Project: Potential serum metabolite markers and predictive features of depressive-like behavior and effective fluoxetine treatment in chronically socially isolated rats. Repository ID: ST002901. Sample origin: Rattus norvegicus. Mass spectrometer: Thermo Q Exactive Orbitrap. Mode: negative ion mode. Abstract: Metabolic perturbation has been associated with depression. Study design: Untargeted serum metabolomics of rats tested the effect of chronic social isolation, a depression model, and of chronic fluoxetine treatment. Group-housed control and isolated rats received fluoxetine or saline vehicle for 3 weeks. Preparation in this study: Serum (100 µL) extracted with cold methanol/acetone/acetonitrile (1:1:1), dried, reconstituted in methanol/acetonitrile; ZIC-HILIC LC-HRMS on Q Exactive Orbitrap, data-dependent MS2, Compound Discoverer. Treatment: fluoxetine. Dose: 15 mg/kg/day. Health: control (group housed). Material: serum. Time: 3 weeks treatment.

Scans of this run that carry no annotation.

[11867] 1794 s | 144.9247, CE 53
strong (>30%): 51.4128 54.5956 58.0187 71.6546 80.9950 111.0667

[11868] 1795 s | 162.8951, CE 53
strong (>30%): 57.0570 70.9521 159.0534

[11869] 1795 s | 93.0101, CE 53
strong (>30%): 65.0145 86.9242 93.0102

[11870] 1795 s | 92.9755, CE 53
strong (>30%): 58.9858 65.0147

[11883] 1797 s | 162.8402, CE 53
strong (>30%): 162.8406
medium (5-30%): 73.9704 91.9767 98.0183 111.0649

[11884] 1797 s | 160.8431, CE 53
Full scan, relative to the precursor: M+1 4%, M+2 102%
strong (>30%): 160.8434
medium (5-30%): 55.5229 128.7704 139.8620

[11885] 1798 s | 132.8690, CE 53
strong (>30%): 61.9978 69.1946 78.6742 100.5184 114.0390 132.8690

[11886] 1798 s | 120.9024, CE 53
strong (>30%): 54.0031 72.9129 101.0093 105.8688

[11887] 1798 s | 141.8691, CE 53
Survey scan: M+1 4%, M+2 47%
strong (>30%): 61.9902 97.9064 104.0113 133.1307

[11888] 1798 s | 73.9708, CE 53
strong (>30%): 51.8105 59.8944 62.4333 72.2395

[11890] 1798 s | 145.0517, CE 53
strong (>30%): 57.1649 75.2307 83.0009 86.9010 131.4742

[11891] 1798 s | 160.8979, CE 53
strong (>30%): 53.1538 55.0731 63.5176 73.0859 78.5062 90.4036 122.4248 141.4649

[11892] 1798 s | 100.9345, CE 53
strong (>30%): 50.8276 67.5430 67.7060 69.5954 74.6679 75.2394 77.5273 79.9502 80.5874 84.3287

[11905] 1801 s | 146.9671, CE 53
strong (>30%): 61.9883
weak (<5%): 79.9476 106.0839 119.0332

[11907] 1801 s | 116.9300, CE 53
strong (>30%): 99.9269 116.9298
medium (5-30%): 51.5041 54.9694 67.8598

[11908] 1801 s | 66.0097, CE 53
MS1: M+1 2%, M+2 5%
strong (>30%): 66.0097

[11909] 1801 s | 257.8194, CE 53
strong (>30%): 64.4022 75.3464 77.5356 106.7775 121.3650 124.2429 160.1642

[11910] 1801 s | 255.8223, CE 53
strong (>30%): 67.0335 115.0226 122.1187 142.1213 219.8454

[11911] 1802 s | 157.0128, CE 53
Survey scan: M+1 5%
strong (>30%): 65.5379 75.7751 83.5113 89.0253 107.0817 108.6992 132.0074 137.5428

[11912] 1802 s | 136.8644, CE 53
strong (>30%): 68.2257 76.6403 91.9744 93.0354 98.2646 110.8283 112.9997

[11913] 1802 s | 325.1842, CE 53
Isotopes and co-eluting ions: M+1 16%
strong (>30%): 51.0161 70.0419 107.9809 119.0518 168.0220 183.0134 260.8506 325.1861

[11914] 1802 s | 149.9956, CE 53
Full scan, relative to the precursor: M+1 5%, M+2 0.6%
strong (>30%): 57.7359 72.6172 76.4769 76.8257 80.1322

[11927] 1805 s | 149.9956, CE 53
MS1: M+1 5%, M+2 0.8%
strong (>30%): 51.2110 67.0251 86.3801 92.3755 119.1949 122.4448 144.3457 147.3999 149.9945

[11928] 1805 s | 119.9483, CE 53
strong (>30%): 61.9883
weak (<5%): 55.0320 64.0916 71.0847 76.0391 79.0250 79.9685 81.9411 88.9196 93.9022 110.9823 114.0279

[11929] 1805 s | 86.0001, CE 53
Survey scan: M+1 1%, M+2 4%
strong (>30%): 86.0002
medium (5-30%): 62.3231 63.2067 73.3851

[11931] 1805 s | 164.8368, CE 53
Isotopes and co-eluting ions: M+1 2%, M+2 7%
strong (>30%): 59.5357 91.3071 164.8378

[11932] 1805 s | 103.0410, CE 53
strong (>30%): 54.0045 62.6220 63.4817 65.9343 66.3749 90.0894 93.6171

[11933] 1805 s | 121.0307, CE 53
strong (>30%): 69.5040 70.4656 81.7760 100.3013 121.0310

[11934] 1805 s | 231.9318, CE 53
strong (>30%): 53.7735 61.9883 62.7411 70.3422 96.4541 110.8204

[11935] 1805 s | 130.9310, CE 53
strong (>30%): 53.4097 59.5581 67.2715 77.6233 88.9120 97.6752

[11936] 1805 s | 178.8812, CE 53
strong (>30%): 52.9989 54.0332 57.9755 62.9308 69.0415 143.0936

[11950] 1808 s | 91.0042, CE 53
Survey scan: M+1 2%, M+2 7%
strong (>30%): 55.9382 56.1022 58.4842 60.5703 64.4582 64.7620 65.6834

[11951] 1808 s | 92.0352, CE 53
strong (>30%): 92.0355
medium (5-30%): 66.2238 75.8964

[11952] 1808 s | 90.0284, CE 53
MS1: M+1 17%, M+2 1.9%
strong (>30%): 90.0286
medium (5-30%): 52.6996 53.0659 56.2242 70.9622 73.3362 76.4098 77.6785 78.4036

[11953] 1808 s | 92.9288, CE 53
strong (>30%): 65.0145 92.9290
medium (5-30%): 50.9234

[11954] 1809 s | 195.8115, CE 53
strong (>30%): 160.8437
medium (5-30%): 53.8619 55.8907 56.6352 58.8595 77.6278 100.3073 174.8545

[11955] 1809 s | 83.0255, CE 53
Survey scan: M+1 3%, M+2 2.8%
strong (>30%): 83.0255
medium (5-30%): 50.3862 53.7219 55.3837 59.2922 64.3653 70.3496

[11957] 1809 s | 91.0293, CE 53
strong (>30%): 50.4814 65.3739 70.6032 71.3219 73.6440

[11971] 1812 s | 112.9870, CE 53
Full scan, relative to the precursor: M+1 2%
strong (>30%): 68.9958
medium (5-30%): 53.9031 81.8768 89.9124

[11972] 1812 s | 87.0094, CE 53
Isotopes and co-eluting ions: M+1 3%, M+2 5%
strong (>30%): 54.3269 73.9917

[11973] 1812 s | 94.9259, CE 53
strong (>30%): 59.2387 71.5505 87.9067 94.9260

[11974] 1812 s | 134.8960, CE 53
strong (>30%): 99.9266 134.8959

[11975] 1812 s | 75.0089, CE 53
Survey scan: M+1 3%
strong (>30%): 56.7308 60.3220 75.0090

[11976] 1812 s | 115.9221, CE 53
strong (>30%): 60.4092 93.5719

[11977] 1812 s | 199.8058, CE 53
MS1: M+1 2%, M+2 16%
strong (>30%): 54.8174 55.1423 57.4917 63.4751 71.3277 87.8479 100.6578 112.7408 115.5983

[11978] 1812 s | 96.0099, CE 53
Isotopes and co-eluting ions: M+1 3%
strong (>30%): 51.8875 59.2109 68.0142 84.1036

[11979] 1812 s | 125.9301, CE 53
strong (>30%): 60.9581 62.4989 71.4467 83.0929 123.5974

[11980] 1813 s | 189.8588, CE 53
strong (>30%): 72.2641 112.1967 161.8770 184.0002

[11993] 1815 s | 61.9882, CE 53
strong (>30%): 61.9883

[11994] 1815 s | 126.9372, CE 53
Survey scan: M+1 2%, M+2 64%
strong (>30%): 52.5766 55.9757 60.4950 64.8733 82.9464 84.5823 86.5390

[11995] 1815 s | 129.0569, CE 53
strong (>30%): 51.6041 78.6347 84.9437

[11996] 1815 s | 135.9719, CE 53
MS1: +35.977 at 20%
strong (>30%): 59.1714 69.5619 94.6848 119.1528 126.6878

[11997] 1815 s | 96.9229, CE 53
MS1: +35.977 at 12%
strong (>30%): 68.9007 75.0881

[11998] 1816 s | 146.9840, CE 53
strong (>30%): 61.9883
weak (<5%): 89.0252 91.9737 129.8673

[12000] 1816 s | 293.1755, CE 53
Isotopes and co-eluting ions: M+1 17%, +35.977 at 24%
strong (>30%): 57.0085 96.9608 199.9427 223.0652 293.1792

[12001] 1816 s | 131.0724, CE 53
strong (>30%): 53.3357 79.6777 85.8834 91.9739 105.7358

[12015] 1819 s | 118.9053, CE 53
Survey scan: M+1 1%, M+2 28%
strong (>30%): 59.0873 94.1800 99.9829 116.8856

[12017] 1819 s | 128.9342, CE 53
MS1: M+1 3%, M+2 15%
strong (>30%): 56.9649 58.5373 62.8919 66.7721 70.2609 80.3771 84.9437 100.5710

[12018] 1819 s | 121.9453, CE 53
strong (>30%): 61.9883
medium (5-30%): 53.4556 54.2935 54.4235 58.3754 76.3597 93.0356 108.0987

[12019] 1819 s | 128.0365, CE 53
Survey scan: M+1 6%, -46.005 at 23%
strong (>30%): 59.9753 62.8816 85.2986 86.1721

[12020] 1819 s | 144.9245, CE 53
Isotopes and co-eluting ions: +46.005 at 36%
strong (>30%): 55.5055 56.3624 64.7665 67.2744 75.8729 110.0634

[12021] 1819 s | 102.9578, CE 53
strong (>30%): 50.8111 88.9528

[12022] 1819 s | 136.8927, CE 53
strong (>30%): 61.0521 75.0626 93.0356

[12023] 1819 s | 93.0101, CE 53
strong (>30%): 63.9502 69.0219 93.0104

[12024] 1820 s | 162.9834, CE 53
strong (>30%): 50.9940 52.0378 61.9882 100.1281 109.0832 122.1046 154.0876

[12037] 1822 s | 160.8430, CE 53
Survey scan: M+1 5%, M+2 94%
strong (>30%): 54.3253 55.4946 68.9894 69.8274 76.1653 129.2927 160.8430

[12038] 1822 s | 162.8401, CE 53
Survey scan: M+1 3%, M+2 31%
strong (>30%): 162.8406
medium (5-30%): 55.0827 90.9641 134.9663

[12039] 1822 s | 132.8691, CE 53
strong (>30%): 60.5109 132.8693
medium (5-30%): 122.2709 127.6233 128.5170 131.0449

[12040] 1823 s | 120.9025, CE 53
strong (>30%): 61.9333

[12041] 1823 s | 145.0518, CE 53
strong (>30%): 52.3625 53.2320 58.8043 63.8964 66.6890 73.6494 84.6130 91.9765

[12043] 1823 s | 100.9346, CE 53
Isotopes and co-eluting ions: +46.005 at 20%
strong (>30%): 51.3880 52.8684 66.4645

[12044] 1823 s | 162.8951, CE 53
strong (>30%): 58.3999 61.3130 61.3614 61.9881 68.2650 91.9767 103.6616 106.4125 124.5735

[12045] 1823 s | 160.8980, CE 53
strong (>30%): 55.8063 57.4706 60.5273 63.4366 67.6441 93.6382 101.8103 122.6692 130.6355

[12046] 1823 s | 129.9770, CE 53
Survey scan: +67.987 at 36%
strong (>30%): 51.3133 54.2345 54.3985 59.2804 59.6448 63.5778 65.8010 71.5171 109.6173 112.4824
